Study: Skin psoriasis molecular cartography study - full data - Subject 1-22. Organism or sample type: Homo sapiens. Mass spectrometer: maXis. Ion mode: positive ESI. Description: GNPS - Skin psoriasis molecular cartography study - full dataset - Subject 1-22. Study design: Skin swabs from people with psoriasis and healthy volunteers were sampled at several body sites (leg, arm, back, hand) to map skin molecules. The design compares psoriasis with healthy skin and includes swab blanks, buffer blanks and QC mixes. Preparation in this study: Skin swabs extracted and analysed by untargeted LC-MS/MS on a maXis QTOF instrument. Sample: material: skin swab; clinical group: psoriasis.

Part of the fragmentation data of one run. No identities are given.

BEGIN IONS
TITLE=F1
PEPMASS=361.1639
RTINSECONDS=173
331.1539 100
207.1022 100
161.0634 72
287.1237 54
249.1089 41
189.0928 34
163.0737 33
151.0713 26
162.0652 26
208.1030 24
345.1892 23
284.0992 21
269.0150 19
313.1448 19
137.0644 17
175.0730 17
157.0641 16
187.0714 15
288.1239 14
192.0602 14
179.1040 13
285.1094 13
END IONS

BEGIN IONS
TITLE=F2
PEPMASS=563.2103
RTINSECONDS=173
563.2106 100
480.4700 7
353.1414 7
560.3287 6
283.1494 5
415.1186 5
203.0484 5
512.9966 4
463.1704 4
543.3080 4
219.1344 4
304.1671 4
214.0777 4
202.0544 4
507.1733 4
140.0679 4
215.1356 4
252.1312 3
483.2589 3
247.0561 3
540.0300 3
433.1952 3
END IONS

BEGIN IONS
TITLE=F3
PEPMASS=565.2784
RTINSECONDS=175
565.2787 100
563.2124 24
563.1389 11
267.1224 10
545.3221 10
395.1113 10
245.0170 9
271.0806 9
233.0782 8
179.0767 8
301.1354 8
521.1589 8
447.1377 8
315.1427 7
269.0840 7
321.1246 6
218.0564 6
308.1289 6
325.1556 6
133.0844 6
468.1498 6
359.0826 5
END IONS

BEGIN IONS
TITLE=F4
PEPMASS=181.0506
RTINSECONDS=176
159.9731 100
140.0311 86
164.0370 84
163.0747 81
158.9719 65
95.9697 30
END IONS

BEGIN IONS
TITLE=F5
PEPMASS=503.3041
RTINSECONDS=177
177.1106 100
503.3091 89
133.0851 82
89.0606 37
221.1358 25
178.1140 24
134.0878 22
175.0989 16
239.1507 16
267.1661 11
181.0538 10
88.0470 9
459.2828 8
238.1366 8
371.2331 8
243.1160 8
233.1175 8
283.1750 8
246.1714 7
487.2423 7
354.3356 7
309.1866 7
END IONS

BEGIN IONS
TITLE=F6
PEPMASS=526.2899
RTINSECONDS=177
526.2940 100
181.0475 29
267.1553 12
220.1087 12
388.8603 10
319.1187 9
339.1707 8
324.1530 8
524.2694 7
207.0964 7
288.0981 7
168.0718 7
356.1253 7
453.1972 7
422.1581 7
219.0739 6
283.1635 6
354.1453 6
505.1361 6
308.1523 6
327.1137 6
309.1279 5
END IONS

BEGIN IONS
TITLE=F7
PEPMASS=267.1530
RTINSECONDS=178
249.1102 100
267.1561 76
187.0721 22
167.1072 10
221.1109 9
250.1180 8
199.0723 8
189.0820 6
170.0734 6
115.0500 6
168.0583 6
160.0459 6
139.0699 5
97.0699 5
175.0628 5
231.1138 5
95.0841 4
167.0407 4
131.0813 4
167.0682 4
237.1221 4
188.0781 4
END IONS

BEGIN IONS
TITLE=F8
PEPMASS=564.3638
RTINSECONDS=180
564.3583 100
547.3313 36
133.0841 27
548.3239 13
89.0603 12
397.2362 9
168.0707 8
177.1101 8
183.0503 8
275.1266 7
283.1748 7
176.0411 7
167.0661 7
279.0162 7
353.1462 7
387.1281 7
446.2056 6
265.0685 6
269.1633 6
179.0699 6
116.0395 5
175.0989 5
END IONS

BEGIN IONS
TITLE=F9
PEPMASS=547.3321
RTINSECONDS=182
547.3369 100
177.1120 25
545.1935 24
503.3095 21
89.0607 20
133.0831 17
303.0358 17
262.0079 15
311.1805 14
344.0086 13
529.3012 12
191.0717 12
221.1308 12
265.1044 12
383.0317 12
116.9548 12
291.1601 12
339.1078 12
451.0874 11
245.0756 11
216.0796 10
167.0760 10
END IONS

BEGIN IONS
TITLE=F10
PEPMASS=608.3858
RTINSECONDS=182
608.3901 100
133.0830 51
591.3544 28
323.1445 17
221.1393 14
177.1126 14
495.1603 14
265.1594 13
367.1646 13
178.1092 13
91.9681 13
257.0227 12
335.1837 12
592.3608 12
606.2355 12
265.1356 11
307.1620 11
249.1058 10
445.0734 10
565.1747 10
353.1474 9
197.1618 9
END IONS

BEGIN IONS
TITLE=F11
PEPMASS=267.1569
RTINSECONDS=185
267.1543 100
249.1107 36
250.1148 5
95.0869 3
251.1148 2
189.0871 2
237.1134 1
231.1512 1
181.0776 1
174.0586 1
199.0704 1
189.1133 1
141.0905 1
139.1096 1
133.0989 1
205.0755 1
181.1235 1
175.0704 1
159.0850 1
231.1001 1
219.0984 1
109.0668 1
END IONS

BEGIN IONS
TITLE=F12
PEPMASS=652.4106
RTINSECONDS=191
652.4164 100
133.0874 27
635.3829 13
175.1029 11
636.3957 8
89.0638 8
177.1126 7
351.1672 6
592.3788 6
493.1269 6
366.0880 6
267.1872 5
233.0676 5
448.0861 5
307.1562 5
175.0381 5
359.1336 5
381.1533 5
387.1602 5
193.0461 4
337.1666 4
323.1259 4
END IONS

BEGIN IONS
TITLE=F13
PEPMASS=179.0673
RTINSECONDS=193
179.0697 100
117.0899 13
99.0439 11
161.0548 11
115.0561 11
147.0421 10
153.1329 10
133.0574 7
147.0261 7
END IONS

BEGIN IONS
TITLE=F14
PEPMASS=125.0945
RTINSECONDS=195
125.0926 100
97.1027 22
84.9656 18
END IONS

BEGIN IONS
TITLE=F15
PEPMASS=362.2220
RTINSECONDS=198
133.0848 100
89.0590 50
362.2221 41
177.1073 37
289.1411 33
131.0706 31
137.0564 26
149.0089 25
162.0543 23
309.2072 23
345.1559 22
307.1581 21
209.1194 20
309.1828 19
343.2302 18
230.0742 18
227.0650 17
161.0616 17
182.0837 17
233.1167 17
360.2124 16
149.0995 15
END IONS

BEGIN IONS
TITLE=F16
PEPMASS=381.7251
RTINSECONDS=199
89.0605 100
133.0837 83
221.1367 68
177.1138 62
199.0943 59
101.0239 52
347.2334 52
188.0723 50
224.1211 50
134.0851 47
331.1710 47
345.1561 47
167.0617 37
267.1555 37
241.0390 37
380.1773 34
265.0728 34
244.1130 33
289.1038 33
373.2185 33
259.0689 32
335.0908 32
END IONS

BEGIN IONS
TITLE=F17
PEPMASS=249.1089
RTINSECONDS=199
249.1114 100
170.0676 13
199.0720 12
160.0807 11
85.0307 11
245.9744 11
205.1172 10
174.9974 9
208.0693 8
217.0837 6
186.0654 6
221.1280 2
END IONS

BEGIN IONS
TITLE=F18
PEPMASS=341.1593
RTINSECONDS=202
169.0475 100
341.1602 56
181.0452 50
170.0559 24
212.0914 18
95.0896 14
305.1366 13
191.1421 12
203.0313 12
325.0902 12
166.1194 12
131.0670 11
213.1161 11
217.0949 11
153.0591 10
245.1227 10
306.1312 10
281.1436 10
316.9896 10
298.1822 10
314.9995 10
161.0193 10
END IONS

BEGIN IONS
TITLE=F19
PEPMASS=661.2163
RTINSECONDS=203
181.0452 100
343.0984 47
319.1230 23
284.0928 19
267.1552 13
287.0849 13
335.1646 13
167.1034 12
255.0691 11
177.0735 11
320.1263 11
268.0839 10
157.0871 10
178.0571 10
327.1315 9
195.0979 9
199.0476 9
150.1151 8
268.1614 8
293.1216 8
298.1118 8
303.1208 8
END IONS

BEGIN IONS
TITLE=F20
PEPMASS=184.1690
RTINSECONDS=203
184.1656 100
93.0371 14
165.1287 12
159.9731 11
165.0862 10
156.1436 10
93.0678 8
180.1087 8
113.9632 7
109.1067 5
END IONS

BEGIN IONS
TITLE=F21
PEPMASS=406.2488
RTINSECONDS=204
133.0869 100
177.1117 60
89.0608 36
406.2505 20
134.0930 17
208.0733 16
131.0681 15
243.1537 15
221.1402 13
387.2161 10
287.1496 9
151.0975 9
167.0777 9
353.2262 9
145.0670 8
264.1325 8
124.0792 8
222.1357 8
199.1249 8
332.1125 8
183.0637 7
231.0905 7
END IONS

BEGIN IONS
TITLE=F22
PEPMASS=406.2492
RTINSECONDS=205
89.0596 100
133.0831 95
177.1136 57
406.2495 34
90.0624 24
386.1635 23
290.1469 22
186.1167 21
302.1438 20
95.0825 19
277.0838 19
175.0328 19
194.1327 19
165.0538 18
387.1524 18
125.0572 17
193.0862 17
345.1530 16
371.2363 15
389.1862 15
312.1130 15
115.9184 15
END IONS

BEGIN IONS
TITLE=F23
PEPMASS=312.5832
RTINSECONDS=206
181.0487 100
237.0326 32
237.0975 32
127.0697 23
163.1148 22
176.1112 21
209.9584 21
243.0880 19
265.0918 18
298.0399 17
295.1879 17
279.1501 16
277.1418 16
151.0428 14
168.0350 14
99.0440 14
259.0198 13
220.0212 12
152.0427 11
251.1287 11
176.9867 8
277.0914 8
END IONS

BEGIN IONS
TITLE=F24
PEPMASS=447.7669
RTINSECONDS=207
133.0869 100
177.1108 51
89.0606 45
233.0696 21
303.1029 20
181.0428 19
254.1340 19
306.1711 18
233.1392 17
296.1528 17
177.0535 17
235.0643 16
307.0483 16
271.1102 15
333.1708 15
123.0762 14
283.1667 14
375.2506 14
436.7831 14
257.1269 13
406.2526 13
207.0551 13
END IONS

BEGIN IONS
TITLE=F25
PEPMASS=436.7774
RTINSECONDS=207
133.0864 100
177.1103 72
89.0615 63
249.1086 25
221.1409 22
134.0901 17
263.0914 16
283.1725 15
435.2270 15
167.0683 14
435.2009 13
181.0506 12
90.0655 11
397.2301 10
353.2263 9
233.0776 9
99.0804 8
273.0790 8
357.1249 7
182.0525 7
296.6953 7
354.2214 7
END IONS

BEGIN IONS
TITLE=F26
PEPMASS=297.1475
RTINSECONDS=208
279.1399 100
136.0862 85
177.0873 77
195.0776 76
236.0784 76
135.0789 75
240.2452 72
295.1658 70
225.0966 69
239.1032 68
196.0678 64
237.0927 62
287.1155 61
205.0029 59
197.0590 57
223.1128 57
286.0396 57
210.0597 55
275.2553 54
121.1029 53
277.1565 51
280.1342 49
END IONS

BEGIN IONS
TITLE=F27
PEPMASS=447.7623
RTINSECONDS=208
177.1126 100
133.0829 85
254.1435 43
230.1451 34
327.1230 34
232.1332 34
80.0544 32
185.0780 27
211.0888 27
327.0868 26
288.0646 25
89.0581 24
134.0907 24
311.2061 23
328.0850 23
439.2498 23
221.1432 22
241.1418 21
439.7684 21
256.0993 21
391.1873 21
210.1156 20
END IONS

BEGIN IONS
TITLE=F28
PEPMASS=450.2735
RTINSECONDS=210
133.0853 100
177.1093 62
89.0624 55
221.1360 13
239.1521 12
131.0693 12
283.1753 10
263.1410 9
102.0710 9
309.1988 8
353.2125 7
432.1483 7
397.2311 7
405.2255 7
91.0777 7
250.1175 7
359.1777 7
195.1050 6
301.0060 6
134.0919 6
267.0333 6
265.1483 6
END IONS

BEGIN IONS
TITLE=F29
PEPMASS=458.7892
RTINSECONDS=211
133.0839 100
89.0592 75
177.1105 53
265.1662 27
457.1471 21
221.1408 19
131.0705 16
283.1695 16
219.1204 12
134.0891 10
117.0856 9
263.1460 9
173.0851 9
161.1174 9
353.2136 9
457.2350 9
309.1922 9
232.0639 9
243.1488 8
188.1113 8
261.1296 8
349.1722 8
END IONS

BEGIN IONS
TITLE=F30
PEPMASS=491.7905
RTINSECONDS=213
133.0853 100
177.1133 91
221.1399 53
483.2773 52
134.0878 37
89.0590 33
233.0736 25
303.1497 22
97.0638 21
191.0652 21
490.2315 21
222.1412 21
353.2070 20
259.1035 20
481.2945 20
315.1199 20
357.0935 19
239.1507 19
305.1671 19
166.0610 18
277.0876 18
457.2897 18
END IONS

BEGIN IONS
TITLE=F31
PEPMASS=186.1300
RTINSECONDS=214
163.1131 100
186.1323 85
181.1255 32
121.0681 12
171.0978 11
127.0956 10
182.1243 8
180.0149 8
145.1052 7
93.0688 7
116.0499 6
164.1175 5
180.1090 5
END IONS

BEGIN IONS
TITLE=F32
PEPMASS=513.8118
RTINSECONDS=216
133.0869 100
177.1132 49
89.0611 42
505.7908 34
327.2070 33
233.0686 32
505.2946 23
178.1114 23
283.1746 22
124.0807 19
237.1421 19
199.1300 19
221.1397 19
512.2844 18
243.1511 18
254.1491 17
511.3224 16
189.1221 16
75.0599 15
135.0902 15
223.1932 15
276.1669 15
END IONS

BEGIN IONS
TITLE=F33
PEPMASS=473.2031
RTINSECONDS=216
473.2044 100
185.0818 10
133.0856 7
99.0439 6
379.1802 6
101.0233 6
251.1176 6
117.0928 6
371.1277 5
177.1149 5
313.0659 5
131.0658 5
237.1120 5
239.0999 5
201.0527 4
293.1005 4
426.0259 4
340.1042 4
391.1694 4
323.1764 4
245.1808 4
406.9420 4
END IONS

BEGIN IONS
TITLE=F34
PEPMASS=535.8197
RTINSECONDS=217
133.0865 100
177.1144 52
535.8167 22
221.1378 17
89.0553 14
232.1259 13
117.0892 12
178.1178 10
371.2268 10
276.1582 8
331.1826 7
419.2285 7
107.0714 7
277.0898 7
533.2243 7
354.2238 6
161.1200 6
112.0378 6
417.7344 6
370.2471 6
243.1573 6
324.1915 5
END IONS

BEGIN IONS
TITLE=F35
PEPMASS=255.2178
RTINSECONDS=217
123.1141 100
89.0645 27
95.0869 25
125.1346 18
177.1696 17
231.0101 16
129.0564 13
215.0636 11
185.1192 4
END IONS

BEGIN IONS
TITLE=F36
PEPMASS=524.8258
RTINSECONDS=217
133.0847 100
181.0494 94
177.1116 62
89.0603 54
221.1405 31
524.8312 19
343.1016 19
199.0594 15
239.1535 15
325.0932 13
523.2808 13
267.1893 12
182.0544 11
134.0979 11
90.0674 10
161.0606 10
353.2203 10
327.2024 10
463.9611 9
327.1212 8
238.1576 8
485.3054 8
END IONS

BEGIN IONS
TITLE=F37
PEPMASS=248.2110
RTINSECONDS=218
123.1164 100
248.2108 44
95.0920 33
84.0777 30
113.0699 29
176.0322 26
119.0308 24
230.0617 22
154.1566 21
175.9946 20
201.1635 17
END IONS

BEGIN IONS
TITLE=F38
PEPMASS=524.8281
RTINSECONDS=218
181.0483 100
177.1105 52
133.0862 46
199.0622 22
221.1364 17
182.0494 16
175.0957 10
89.0607 9
125.0566 8
199.1217 8
397.2477 8
210.9682 7
309.1833 7
523.3006 7
283.1689 7
166.0882 7
252.1634 7
134.0867 7
302.1038 7
210.1170 6
441.2811 6
505.1682 6
END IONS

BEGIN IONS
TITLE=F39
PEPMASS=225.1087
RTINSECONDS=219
225.1110 100
159.9660 36
184.9703 32
141.0608 25
107.0844 23
164.0735 22
161.0941 16
101.0280 9
END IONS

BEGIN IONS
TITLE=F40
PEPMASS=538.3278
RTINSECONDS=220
133.0873 100
177.1121 79
89.0616 77
221.1361 30
283.1752 28
243.1544 24
117.0897 14
371.2281 13
343.1042 13
538.3254 12
199.1276 12
131.0681 12
113.0583 11
159.1056 10
223.1594 10
415.2477 10
163.0747 10
175.0985 10
102.0698 9
155.0999 9
87.0467 9
297.1676 8
END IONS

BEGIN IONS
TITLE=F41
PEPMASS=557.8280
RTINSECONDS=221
133.0844 100
177.1142 82
89.0611 43
221.1382 31
549.3338 31
265.1609 29
167.0648 25
425.2867 25
175.1292 23
215.0715 23
283.1765 23
300.2021 22
135.0916 21
321.0787 21
243.1134 21
208.0593 21
251.1544 20
363.2526 17
491.0596 17
127.0762 16
242.1923 16
87.0461 16
END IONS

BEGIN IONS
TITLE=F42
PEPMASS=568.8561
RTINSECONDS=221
133.0851 100
177.1125 78
89.0606 70
221.1392 55
178.1155 17
309.1965 16
327.1998 15
371.2292 15
199.1225 15
219.1261 14
568.8487 12
298.1638 11
393.2115 10
104.1055 10
283.1663 10
422.2484 10
567.2903 9
161.1240 9
566.3057 9
239.1440 9
250.0369 9
247.1225 9
END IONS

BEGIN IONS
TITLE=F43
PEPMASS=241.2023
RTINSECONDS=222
241.2056 100
123.1153 70
140.1444 45
223.0916 25
195.1665 25
205.1256 23
170.1175 23
184.1372 22
96.0961 19
201.1867 19
195.1041 19
181.0820 19
200.0918 15
203.1223 15
81.0658 15
213.0678 15
123.0884 12
223.1674 12
203.0508 8
END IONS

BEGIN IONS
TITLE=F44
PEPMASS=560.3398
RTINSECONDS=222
133.0850 100
177.1130 72
89.0607 37
221.1376 27
265.1636 21
175.0936 15
239.1468 12
309.1986 8
134.0900 8
397.2373 7
175.1301 7
283.1727 7
179.1150 6
117.0941 6
371.2298 5
155.0976 5
199.1228 5
240.1524 5
327.2031 5
529.3148 5
164.1074 5
219.1183 5
END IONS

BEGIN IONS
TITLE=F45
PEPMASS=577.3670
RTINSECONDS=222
133.0868 100
177.1110 76
221.1412 49
89.0591 33
283.1779 31
134.0859 22
265.1636 20
178.1179 18
569.3474 18
131.0625 11
439.2328 11
165.0903 11
112.0778 11
232.1230 11
262.0934 11
559.3986 10
263.1014 10
188.1055 10
568.8543 10
285.1879 9
577.3707 9
209.0756 9
END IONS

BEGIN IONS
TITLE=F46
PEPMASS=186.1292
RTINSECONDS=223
163.1132 100
186.1303 91
170.0565 23
164.1125 16
181.1238 15
170.1297 12
169.1115 12
99.0622 12
117.0768 10
139.1155 8
145.0978 8
147.9614 7
108.0542 7
145.8949 2
END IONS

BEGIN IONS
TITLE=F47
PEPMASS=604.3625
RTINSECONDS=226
177.1104 100
133.0852 100
221.1359 58
89.0591 33
117.0886 15
87.0467 15
287.1758 12
131.0694 12
309.1900 12
233.1673 11
175.0938 11
179.1232 11
371.2234 10
441.2735 10
102.0667 10
353.2234 9
201.1124 9
234.0145 9
307.1720 9
283.1780 9
354.2168 8
547.3624 8
END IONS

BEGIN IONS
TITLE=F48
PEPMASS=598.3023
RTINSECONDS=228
184.0724 100
598.3091 79
185.0760 24
265.1703 17
282.1390 17
357.1543 16
595.3651 15
181.0788 15
482.2795 14
277.1417 14
285.0808 14
289.1258 14
403.1471 13
501.1378 13
216.0248 13
234.0773 13
428.2087 12
181.1301 12
209.0840 12
309.1219 12
459.1003 12
524.2971 12
END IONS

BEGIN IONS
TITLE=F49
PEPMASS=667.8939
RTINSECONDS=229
133.0883 100
89.0612 60
249.1100 57
177.1136 46
667.9030 38
665.4269 29
283.1757 28
166.0926 22
659.3726 21
660.3851 20
222.1418 18
249.1536 17
287.1475 16
665.9348 14
371.2280 13
327.2003 12
657.4136 12
239.1467 11
382.4460 11
210.1110 11
199.1283 10
250.1146 10
END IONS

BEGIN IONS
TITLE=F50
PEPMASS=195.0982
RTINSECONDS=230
195.0984 100
151.0972 9
END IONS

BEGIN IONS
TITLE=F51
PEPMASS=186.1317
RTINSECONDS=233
163.1129 100
186.1297 65
181.1272 31
167.1019 13
161.1001 11
93.0382 11
164.1124 10
145.1046 9
127.0933 9
165.1112 6
182.1291 6
98.0961 5
131.1556 4
END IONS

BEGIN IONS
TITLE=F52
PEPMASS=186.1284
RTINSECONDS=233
163.1141 100
186.1287 80
181.1220 69
127.0920 15
164.1135 12
182.1262 12
145.1031 10
139.0763 8
167.0987 7
149.9719 5
151.1459 5
174.9715 5
75.0249 4
79.0188 4
146.9600 4
136.0853 4
167.1444 1
END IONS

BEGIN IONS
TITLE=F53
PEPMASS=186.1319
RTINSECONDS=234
163.1156 100
186.1303 75
181.1252 39
164.1154 26
127.0951 8
128.0956 6
152.0193 5
153.9474 4
123.1176 4
99.0646 3
183.1987 3
145.1078 3
169.0873 3
167.1457 3
104.0629 1
181.9576 1
END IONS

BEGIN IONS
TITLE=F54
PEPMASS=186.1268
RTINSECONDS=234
163.1134 100
186.1295 62
181.1243 30
127.0899 16
145.1020 15
164.1107 10
181.9500 7
125.0668 5
149.0909 5
161.0659 5
135.0840 5
125.0983 5
93.0303 4
165.1034 4
182.1287 4
157.1187 4
95.0167 3
163.0466 3
172.0576 3
180.9511 2
163.9619 1
163.1942 1
END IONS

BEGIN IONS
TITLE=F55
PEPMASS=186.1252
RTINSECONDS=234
163.1134 100
181.1226 33
164.1148 16
127.0880 6
93.0347 5
182.1257 4
146.1063 4
145.1049 4
121.0700 4
182.0560 4
102.0389 4
159.0822 3
165.1256 3
129.0895 3
133.0988 3
181.0095 2
146.9539 2
99.0608 2
145.9311 2
END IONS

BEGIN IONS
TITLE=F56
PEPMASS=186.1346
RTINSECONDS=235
163.1138 100
181.1235 48
182.1240 20
145.1031 9
127.0915 7
163.0053 7
164.1126 7
93.0339 6
135.0849 6
146.1079 6
175.2124 6
99.0649 5
181.9466 5
85.0987 4
164.0926 4
128.0895 2
137.1326 2
160.7977 2
97.0438 2
END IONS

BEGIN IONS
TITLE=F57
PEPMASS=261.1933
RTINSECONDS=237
261.1953 100
147.1333 18
132.0519 13
139.1119 11
241.1064 11
259.0705 10
END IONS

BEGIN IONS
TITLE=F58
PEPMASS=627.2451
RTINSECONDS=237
209.0818 100
417.1561 40
181.0841 33
191.0638 27
177.0552 21
181.0502 21
177.0917 19
189.0561 17
624.0287 16
625.3394 16
167.0737 15
210.0846 13
278.0841 13
401.1529 13
297.9496 12
401.1133 12
241.0738 12
267.1145 12
149.0606 10
205.1093 10
263.0839 10
610.3359 10
END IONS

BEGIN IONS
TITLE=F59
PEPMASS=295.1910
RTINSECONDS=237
295.1919 100
209.1174 75
293.1769 28
159.0830 28
177.0910 27
277.1789 26
174.0710 22
173.0891 21
163.1099 21
193.1608 20
155.0708 20
275.1943 20
125.0593 20
126.0657 20
210.1140 19
277.1433 19
277.0674 19
279.2128 19
218.1072 18
137.0918 18
212.1761 18
229.1552 18
END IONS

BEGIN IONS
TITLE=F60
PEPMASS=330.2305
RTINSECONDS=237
295.1958 100
209.1139 34
307.2030 33
296.1919 29
299.0930 28
230.0955 27
277.1821 26
239.1037 20
237.0796 20
283.0884 17
239.0572 16
145.0854 15
217.1644 15
303.1259 15
207.0471 15
312.1477 15
242.0915 14
191.1041 14
193.0661 14
308.2224 13
293.2066 13
313.1860 13
END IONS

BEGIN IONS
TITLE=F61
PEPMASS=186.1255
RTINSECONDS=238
163.1137 100
181.1240 45
164.1154 22
127.0901 11
182.1262 9
145.1056 9
121.0601 5
107.0931 5
93.0346 5
146.1078 5
161.9970 4
99.0651 4
135.0818 4
107.0520 4
123.0853 4
167.0803 3
162.9622 3
168.1029 3
165.1191 3
182.9441 2
END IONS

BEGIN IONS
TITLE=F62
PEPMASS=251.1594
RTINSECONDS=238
233.0858 100
END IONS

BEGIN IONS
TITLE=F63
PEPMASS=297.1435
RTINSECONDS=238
297.1467 100
279.1538 38
101.0616 29
237.0977 29
165.0927 26
280.1350 24
219.0778 22
249.1011 19
211.0738 19
199.1402 15
223.0766 15
180.0707 15
225.0887 14
209.1155 14
281.1857 14
217.1924 11
179.0701 11
135.1134 10
279.1289 10
221.0730 9
277.1756 9
254.0452 8
END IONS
